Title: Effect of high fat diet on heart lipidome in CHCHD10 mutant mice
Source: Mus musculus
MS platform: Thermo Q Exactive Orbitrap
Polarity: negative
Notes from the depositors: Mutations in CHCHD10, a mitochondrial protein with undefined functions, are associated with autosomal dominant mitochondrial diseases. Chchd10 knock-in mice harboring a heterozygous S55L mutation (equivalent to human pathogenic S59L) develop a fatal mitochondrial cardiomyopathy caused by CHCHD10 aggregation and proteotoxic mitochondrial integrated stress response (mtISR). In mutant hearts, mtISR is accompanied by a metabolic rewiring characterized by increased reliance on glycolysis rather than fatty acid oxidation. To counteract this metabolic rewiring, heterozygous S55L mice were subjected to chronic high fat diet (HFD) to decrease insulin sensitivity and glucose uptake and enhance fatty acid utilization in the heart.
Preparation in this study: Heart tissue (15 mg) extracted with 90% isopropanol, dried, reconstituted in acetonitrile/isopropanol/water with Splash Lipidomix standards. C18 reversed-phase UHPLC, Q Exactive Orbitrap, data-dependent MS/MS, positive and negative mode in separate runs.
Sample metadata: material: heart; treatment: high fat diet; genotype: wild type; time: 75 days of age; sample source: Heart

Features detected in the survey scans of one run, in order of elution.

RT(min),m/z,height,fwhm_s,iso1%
17.86,1266.981,1.2e5,7,-
17.88,864.612,6.3e5,11,63
17.88,963.559,2.0e5,17,43
17.88,846.565,2.0e5,5,-
17.88,249.978,1.5e5,7,-
17.90,794.571,4.6e5,9,48
17.90,844.564,2.9e5,11,-
17.90,801.561,2.0e5,6,-
17.92,1574.117,4.9e5,17,115
17.94,219.901,6.4e5,10,-
17.94,879.480,5.4e5,11,-
17.94,962.555,5.1e5,15,-
17.94,864.577,3.1e5,7,-
17.94,879.455,3.0e5,9,-
17.94,930.560,2.8e5,16,83
17.94,219.776,2.5e5,8,-
17.96,825.567,5.3e5,28,-
17.96,1008.550,4.4e5,13,59
17.96,1466.972,1.9e5,55,-
17.98,1530.056,2.4e5,9,124
17.98,219.528,8.3e4,10,-
18.00,1083.571,1.7e5,10,-
18.00,1548.100,1.3e5,11,-
18.01,924.587,4.3e5,15,-
18.01,764.596,3.8e5,10,-
18.01,764.582,2.3e5,6,-
18.03,673.481,2.6e5,15,56
18.05,832.513,5.8e5,15,62
18.05,1475.081,2.5e5,8,92
18.05,1532.064,1.5e5,7,-
18.05,1207.769,1.4e5,11,-
18.05,1014.566,1.4e5,15,-
18.05,640.625,1.1e5,6,-
18.07,777.539,5.1e5,7,-
18.07,1465.969,5.1e5,271,-
18.07,1501.097,3.2e5,7,87
18.07,835.569,1.4e5,8,-
18.07,734.512,1.0e5,14,-
18.09,1540.071,2.4e5,11,-
18.09,853.535,1.5e5,7,-
18.11,835.533,3.0e5,14,-
18.11,325.184,2.5e5,15,-
18.11,815.505,1.5e5,7,-
18.11,874.504,1.4e5,6,-
18.11,875.515,1.4e5,5,-
18.11,695.995,9.7e4,6,-
18.13,1433.071,2.7e5,6,77
18.13,339.200,2.3e5,14,17
18.13,904.569,1.8e5,6,26
18.13,473.282,1.0e5,13,-
18.15,1541.075,3.4e5,8,-
18.15,1488.041,3.1e5,5,88
18.15,1496.046,2.5e5,8,89
18.15,1470.033,2.2e5,5,101
18.15,1476.043,2.0e5,6,-
18.15,723.021,1.8e5,7,-
18.15,787.548,1.7e5,5,-
18.15,850.597,1.7e5,8,80
18.15,1295.823,1.5e5,6,-
18.15,806.479,1.4e5,7,-
18.15,699.496,1.3e5,7,-
18.15,729.528,9.2e4,5,-
18.17,1524.096,3.5e5,10,126
18.17,906.622,3.4e5,9,63
18.17,231.931,2.1e5,10,-
18.17,909.598,1.9e5,6,-
18.17,672.497,1.8e5,9,-
18.17,852.472,1.5e5,6,-
18.17,1480.072,1.3e5,5,112
18.17,914.540,1.2e5,5,-
18.19,785.509,2.8e5,8,-
18.19,1486.101,1.8e5,7,-
18.19,862.523,1.2e5,5,-
18.19,690.005,1.0e5,6,-
18.21,718.539,7.5e5,10,47
18.21,866.593,7.1e5,9,63
18.21,862.598,6.7e5,16,42
18.21,769.535,3.9e5,5,-
18.21,770.529,3.1e5,7,31
18.21,1506.089,2.5e5,8,78
18.21,860.537,2.3e5,11,-
18.21,728.524,1.5e5,9,-
18.23,749.602,3.0e5,8,-
18.23,934.648,2.9e5,10,-
18.23,215.009,2.5e5,25,-
18.23,1572.123,2.0e5,6,96
18.23,749.064,1.5e5,7,-
18.24,842.594,4.8e5,13,64
18.24,928.593,3.9e5,11,-
18.24,833.570,2.4e5,15,-
18.24,1237.779,1.9e5,10,-
18.24,1279.826,1.8e5,7,113
18.26,888.537,2.4e5,6,-
18.26,591.523,2.2e5,6,-
18.28,219.014,2.1e5,6,-
18.30,201.147,7.3e5,10,-
18.30,1532.106,6.1e5,11,90
18.30,1221.784,4.8e5,7,82
18.30,1335.116,3.4e5,6,105
18.30,201.397,3.1e5,8,-
18.30,1479.128,2.9e5,6,-
18.30,765.566,2.5e5,9,-
18.30,806.179,2.0e5,6,-
18.30,1278.059,1.9e5,7,-
18.30,564.503,7.5e4,5,-
18.32,1305.084,5.0e5,7,63
18.32,692.001,3.9e5,38,-
18.32,1253.810,3.3e5,9,63
18.32,865.616,2.6e5,15,-
18.34,1385.131,3.7e5,5,86
18.34,207.257,2.5e5,6,-
18.34,777.555,2.2e5,8,-
18.36,553.495,5.9e5,8,18
18.36,1584.137,5.1e5,6,-
18.36,853.921,4.1e5,8,54
18.36,824.582,1.5e5,8,-
18.38,213.901,4.9e5,10,-
18.38,568.494,4.6e5,8,16
18.38,938.553,2.9e5,7,-
18.38,1593.179,2.5e5,7,-
18.38,809.591,2.4e5,8,-
18.38,213.776,1.7e5,6,-
18.38,214.152,1.1e5,5,-
18.40,906.561,2.1e5,10,-
18.42,856.249,2.7e5,8,-
18.42,906.621,2.0e5,13,-
18.44,948.594,5.5e5,8,51
18.44,913.583,5.3e5,9,-
18.44,897.597,4.1e5,7,-
18.44,754.540,2.8e5,5,-
18.44,939.557,1.1e5,8,-
18.44,220.155,8.4e4,5,-
18.45,872.588,6.8e5,7,-
18.45,870.580,6.1e5,7,-
18.45,820.587,4.7e5,7,-
18.45,692.001,4.2e5,8,-
18.45,827.629,3.5e5,15,54
18.45,205.410,2.5e5,5,-
18.45,283.264,9.1e4,16,-
18.47,902.592,6.1e5,8,71
18.47,1521.139,3.7e5,6,123
18.51,1547.152,5.2e5,8,130
18.51,1542.085,4.9e5,9,89
18.51,792.120,3.9e5,6,141
18.51,1568.101,2.5e5,9,-
18.55,1558.086,5.2e5,7,101
18.55,920.497,4.9e5,10,60
18.55,634.883,1.1e5,8,-
18.57,874.502,4.9e5,6,-
18.57,791.146,4.4e5,5,-
18.57,1541.077,3.3e5,11,-
18.57,865.579,2.9e5,13,-
18.57,231.931,1.4e5,19,-
18.59,1516.071,4.8e5,6,93
18.59,1565.960,3.8e5,15,-
18.59,888.514,3.0e5,9,-
18.61,859.619,3.1e5,8,-
18.63,202.551,2.8e5,6,-
18.63,1484.103,1.1e5,6,-
18.65,1510.120,4.0e5,7,81
18.65,960.554,3.4e5,11,-
18.65,1574.137,3.0e5,10,114
18.65,727.536,2.9e5,5,-
18.65,829.577,2.7e5,10,-
18.65,830.978,2.2e5,6,-
18.65,208.152,6.7e4,11,-
18.66,1590.168,5.1e5,13,128
18.66,831.490,4.6e5,9,-
18.66,207.901,4.1e5,11,-
18.66,874.582,3.7e5,11,50
18.66,1562.141,3.2e5,14,-
18.66,1564.149,2.6e5,11,-
18.66,832.232,2.5e5,5,-
18.68,1454.873,4.1e5,10,67
18.68,915.559,2.8e5,11,-
18.68,207.776,1.8e5,8,-
18.70,829.978,3.5e5,9,-
18.70,961.551,2.1e5,9,-
18.70,826.564,1.9e5,13,-
18.70,971.666,1.5e5,10,-
18.70,207.527,6.5e4,6,-
18.72,906.587,6.6e5,10,53
18.72,882.562,2.8e5,11,-
18.72,249.978,1.7e5,18,-
18.74,914.557,4.2e5,13,-
18.74,577.546,1.4e5,9,-
18.74,842.591,1.3e5,6,-
18.74,634.882,1.2e5,7,-
18.76,1540.071,5.3e5,10,124
18.76,800.559,3.2e5,10,-
18.76,849.590,3.2e5,11,-
18.76,1498.065,2.4e5,6,114
18.76,710.553,1.1e5,13,-
18.78,814.559,6.7e5,16,73
18.78,1561.136,4.6e5,10,-
18.78,1502.118,4.4e5,7,95
18.78,763.548,3.3e5,9,-
18.78,1277.814,2.6e5,7,76
18.78,727.549,2.6e5,5,-
18.78,966.568,2.3e5,8,-
18.78,754.543,1.9e5,7,-
18.78,886.553,1.9e5,6,-
18.78,853.535,1.5e5,6,-
18.78,687.543,1.4e5,6,-
18.78,233.154,1.2e5,17,-
18.78,810.573,1.2e5,5,-
18.78,789.610,1.0e5,5,-
18.78,473.282,9.3e4,8,-
18.80,868.606,3.7e5,15,62
18.80,840.574,3.5e5,8,54
18.80,920.601,3.1e5,8,81
18.80,592.528,2.4e5,9,-
18.80,871.578,2.2e5,5,-
18.80,786.546,1.9e5,8,-
18.80,923.581,1.6e5,6,-
18.80,954.607,1.4e5,5,-
18.80,312.172,5.6e4,8,-
18.82,1184.724,2.7e5,9,-
18.82,853.647,2.4e5,8,-
18.82,811.526,2.3e5,8,-
18.82,842.529,2.0e5,7,-
18.82,1165.988,1.5e5,16,-
18.82,827.626,1.4e5,6,-
18.82,837.584,1.2e5,6,-
18.84,1492.076,1.4e5,7,-
18.86,1542.087,6.4e5,9,107
18.86,781.557,1.9e5,6,-
18.86,1569.110,1.3e5,6,-
18.87,850.501,5.6e5,17,-
18.87,1526.114,4.8e5,14,91
18.87,1183.721,3.9e5,11,-
18.87,954.478,2.3e5,8,-
18.87,283.264,1.9e5,9,-
18.89,896.498,6.1e5,13,45
18.89,766.002,3.9e5,10,-
18.89,953.622,3.8e5,16,-
18.89,1586.151,3.8e5,6,-
18.89,216.211,2.3e5,13,-
18.89,215.464,9.2e4,14,-
18.91,780.554,5.7e5,17,-
18.91,326.187,7.8e4,7,-
18.93,851.507,4.2e5,17,-
18.93,953.474,2.8e5,16,-
18.93,216.217,2.7e5,11,-
18.95,765.967,6.5e5,13,48
18.95,870.577,4.1e5,14,-
18.95,303.233,3.2e5,10,-
18.95,215.468,1.2e5,11,-
18.97,821.589,6.9e5,11,-
18.97,840.576,2.3e5,5,-
18.97,220.155,9.7e4,10,-
18.99,796.581,6.2e5,10,-
18.99,897.596,4.8e5,16,-
18.99,867.631,1.7e5,10,-
19.01,948.594,6.6e5,15,56
19.01,864.516,4.2e5,16,-
19.01,1540.131,4.0e5,7,72
19.01,915.600,2.6e5,8,-
19.01,792.479,2.3e5,5,-
19.01,861.548,2.3e5,13,-
19.01,1583.086,2.1e5,9,-
19.03,846.576,5.4e5,11,-
19.03,834.602,4.6e5,9,32
19.03,776.599,1.6e5,7,-
19.07,873.601,4.9e5,8,55
19.07,860.544,4.8e5,9,-
19.07,848.583,2.6e5,9,39
19.07,828.575,2.0e5,9,-
19.07,902.512,2.0e5,6,-
19.07,797.591,1.9e5,5,-
19.07,214.155,9.1e4,8,-
19.08,858.527,3.1e5,9,-
19.08,898.580,3.0e5,7,-
19.08,821.639,2.3e5,8,66
19.08,726.542,1.5e5,8,-
19.10,894.622,3.2e5,8,66
19.10,592.529,1.4e5,22,-
19.12,885.550,4.5e5,11,-
19.12,850.559,1.9e5,11,-
19.12,1532.067,1.6e5,5,102
19.12,922.582,1.6e5,7,-
19.12,1304.050,1.4e5,5,-
19.12,807.585,1.3e5,10,-
19.12,760.532,1.2e5,9,-
19.14,1528.128,4.1e5,5,-
19.14,826.499,2.5e5,11,63
19.14,1530.128,2.1e5,13,-
19.14,1525.099,1.3e5,9,-
19.14,1503.120,1.1e5,6,-
19.16,1280.052,4.2e5,8,96
19.16,873.671,2.7e5,10,74
19.16,864.577,2.1e5,10,-
19.18,1586.153,7.1e5,9,79
19.18,1560.136,4.9e5,11,104
19.18,771.570,2.4e5,10,-
19.20,536.504,6.8e5,9,41
19.20,961.628,2.4e5,10,-
19.20,1558.920,2.1e5,9,87
19.20,1502.108,1.9e5,7,-
19.20,1566.972,1.2e5,7,-
19.20,279.233,6.5e4,7,-
19.22,1494.088,7.1e5,9,99
19.22,712.528,5.0e5,9,40
19.22,775.114,4.2e5,9,102
19.22,858.508,3.3e5,8,-
19.22,961.479,2.9e5,10,56
19.22,210.383,1.4e5,9,-
19.22,210.388,1.2e5,11,-
19.22,813.537,1.2e5,11,-
19.22,327.233,9.2e4,9,-
19.22,459.327,8.5e4,13,-
19.22,209.676,6.2e4,8,-
19.22,209.680,6.1e4,10,-
19.24,650.499,6.4e5,11,52
19.24,1566.089,5.4e5,11,120
19.24,904.506,4.4e5,11,-
19.24,1540.073,3.2e5,13,120
19.24,859.521,3.2e5,17,-
19.24,840.575,2.7e5,14,-
19.24,962.636,2.6e5,9,-
19.24,1584.132,2.2e5,9,119
19.26,818.532,4.6e5,11,49
19.26,233.154,1.4e5,6,-
19.26,867.597,1.3e5,15,-
19.28,1572.074,4.5e5,10,118
19.28,473.283,2.1e5,18,-
19.28,1133.707,1.9e5,8,76
19.28,910.522,1.8e5,6,-
19.30,898.581,1.9e5,13,-
19.30,1338.073,1.7e5,6,103
19.31,1581.170,4.1e5,6,41
19.31,866.590,2.5e5,31,-
19.31,676.513,2.1e5,5,-
19.31,885.548,1.4e5,22,-
19.31,765.529,1.0e5,9,-
19.31,841.578,9.9e4,13,-
19.33,866.630,7.2e5,10,60
19.33,907.626,6.9e5,10,-
19.33,899.613,5.9e5,11,64
19.33,598.498,5.0e5,8,-
19.33,822.564,1.2e5,6,-
19.35,562.520,1.9e5,8,-
19.35,976.643,1.8e5,15,-
19.35,1011.681,1.4e5,9,-
19.35,1558.089,1.1e5,7,-
19.35,220.659,8.4e4,9,-
19.37,872.594,3.7e5,10,-
19.37,822.604,3.5e5,9,61
19.37,874.599,2.1e5,11,-
19.37,1356.082,1.9e5,8,-
19.37,826.562,1.4e5,18,-
19.37,828.574,1.1e5,7,-
19.37,847.579,1.0e5,14,-
19.39,1536.100,4.5e5,16,115
19.41,1265.811,4.3e5,9,56
19.41,1584.099,3.6e5,10,111
19.41,791.982,3.3e5,11,-
19.41,1579.151,2.7e5,13,-
19.41,810.602,2.0e5,18,-
19.41,980.645,1.4e5,6,-
19.43,876.518,5.6e5,10,55
19.43,922.513,3.5e5,11,70
19.43,793.131,3.3e5,11,49
19.43,791.961,2.9e5,14,57
19.43,979.487,1.9e5,9,62
19.43,1566.969,1.2e5,9,-
19.43,283.264,1.1e5,5,-
19.45,754.563,5.1e5,17,-
19.45,890.534,3.1e5,9,59
19.45,1548.129,2.6e5,7,-
19.45,762.509,1.2e5,9,-
19.45,906.534,1.0e5,7,-
19.47,928.532,2.6e5,11,-
19.47,979.638,2.4e5,9,-
19.47,1281.844,2.4e5,10,76
19.47,924.598,1.2e5,17,-
19.49,836.544,5.7e5,10,-
19.49,891.598,5.3e5,8,57
19.49,850.512,1.5e5,6,-
19.49,865.579,1.3e5,14,-
19.49,236.105,1.0e5,18,-
19.49,312.172,7.4e4,39,-
19.49,632.885,6.7e4,16,-
19.51,730.540,5.7e5,12,36
19.51,757.558,1.9e5,13,-
19.51,1574.124,1.7e5,9,-
19.51,858.528,1.4e5,14,-
19.51,219.014,1.2e5,10,-
19.51,938.486,1.1e5,13,-
19.51,664.309,8.9e4,5,-
19.51,755.566,8.6e4,9,-
19.53,634.881,1.7e5,23,-
19.53,1566.087,9.8e4,5,130
19.53,326.187,9.4e4,12,-
19.53,481.332,9.1e4,28,-
19.54,816.612,7.2e5,10,52
19.54,746.550,4.6e5,6,62
19.54,1495.093,2.4e5,5,-
19.54,1526.095,2.0e5,8,103
19.54,296.437,1.7e5,9,-
